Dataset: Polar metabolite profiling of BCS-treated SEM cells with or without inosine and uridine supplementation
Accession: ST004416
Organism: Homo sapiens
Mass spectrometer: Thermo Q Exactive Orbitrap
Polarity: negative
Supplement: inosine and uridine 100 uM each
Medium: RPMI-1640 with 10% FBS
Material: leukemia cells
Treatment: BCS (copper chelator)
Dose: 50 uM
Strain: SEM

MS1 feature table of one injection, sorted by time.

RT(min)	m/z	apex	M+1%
5.78	760.968	4.2e5	-
5.81	407.028	5.4e5	-
5.83	209.031	4.8e5	-
5.83	307.000	3.4e5	-
5.83	139.024	2.9e5	-
5.83	422.996	2.5e5	-
5.85	153.994	1.7e6	17
5.85	307.004	5.1e5	-
5.87	408.047	8.1e5	-
5.87	122.087	7.9e5	-
5.87	116.073	7.7e5	-
5.87	294.993	3.2e5	-
5.87	111.996	2.4e5	-
5.87	136.042	2.2e5	-
5.87	134.008	2.0e5	-
5.89	154.016	1.3e6	-
5.89	123.988	2.2e5	-
5.91	152.986	9.7e5	-
5.93	154.964	8.3e5	-
5.93	106.996	5.4e5	-
5.93	394.877	3.4e5	-
5.95	363.996	5.9e5	-
5.95	276.017	3.8e5	-
5.95	822.912	2.6e5	-
5.95	112.005	2.4e5	-
5.97	212.076	2.0e5	-
5.99	395.173	1.4e6	-
5.99	759.973	6.0e5	-
5.99	395.022	5.8e5	-
5.99	108.004	3.2e5	-
6.01	120.071	6.1e5	-
6.01	260.969	2.7e5	-
6.03	814.921	9.1e5	35
6.03	98.025	1.4e5	-
6.04	834.904	5.9e5	-
6.04	735.175	2.7e5	-
6.06	257.869	2.7e5	-
6.06	148.035	2.4e5	-
6.06	367.974	1.5e5	-
6.06	76.748	1.3e5	-
6.08	94.996	3.8e5	-
6.08	257.999	2.9e5	-
6.08	123.995	2.2e5	-
6.10	201.026	4.6e5	-
6.10	154.961	2.4e5	-
6.10	396.175	2.1e5	-
6.10	229.016	1.9e5	-
6.10	90.327	1.8e5	-
6.12	258.091	2.9e5	-
6.12	256.974	2.8e5	-
6.12	164.990	2.4e5	-
6.12	257.955	1.6e5	-
6.12	568.981	1.6e5	-
6.14	142.016	5.1e5	-
6.14	133.016	4.3e5	-
6.14	293.032	3.6e5	-
6.14	381.048	2.2e5	-
6.14	232.993	2.1e5	-
6.16	159.012	1.3e6	-
6.16	247.027	8.0e5	-
6.16	274.025	6.5e5	-
6.16	203.038	6.2e5	-
6.16	362.042	5.6e5	-
6.16	260.987	5.4e5	-
6.16	366.986	5.4e5	-
6.16	433.079	4.7e5	-
6.16	377.053	3.7e5	-
6.16	288.975	3.3e5	-
6.16	277.996	3.1e5	-
6.16	315.036	3.1e5	-
6.16	417.951	2.8e5	-
6.16	389.053	2.4e5	-
6.16	337.042	2.3e5	-
6.16	112.005	2.2e5	-
6.16	143.109	2.1e5	-
6.16	74.025	1.8e5	-
6.16	475.054	1.8e5	-
6.16	101.005	1.2e5	-
6.18	587.996	1.5e6	-
6.18	187.099	8.6e5	-
6.18	287.041	8.6e5	17
6.18	333.046	8.3e5	-
6.18	373.022	7.9e5	-
6.18	173.027	4.4e5	-
6.18	394.884	3.9e5	-
6.18	158.015	3.4e5	-
6.18	431.064	3.2e5	-
6.18	407.063	3.0e5	-
6.18	347.043	2.3e5	-
6.18	274.057	2.2e5	-
6.18	375.038	2.0e5	-
6.18	193.036	1.9e5	-
6.18	151.052	1.8e5	-
6.18	228.979	1.6e5	-
6.18	189.005	1.5e5	-
6.20	249.062	4.1e5	-
6.20	236.005	2.8e5	-
6.20	699.011	2.6e5	-
6.20	256.046	2.3e5	-
6.20	237.062	2.1e5	-
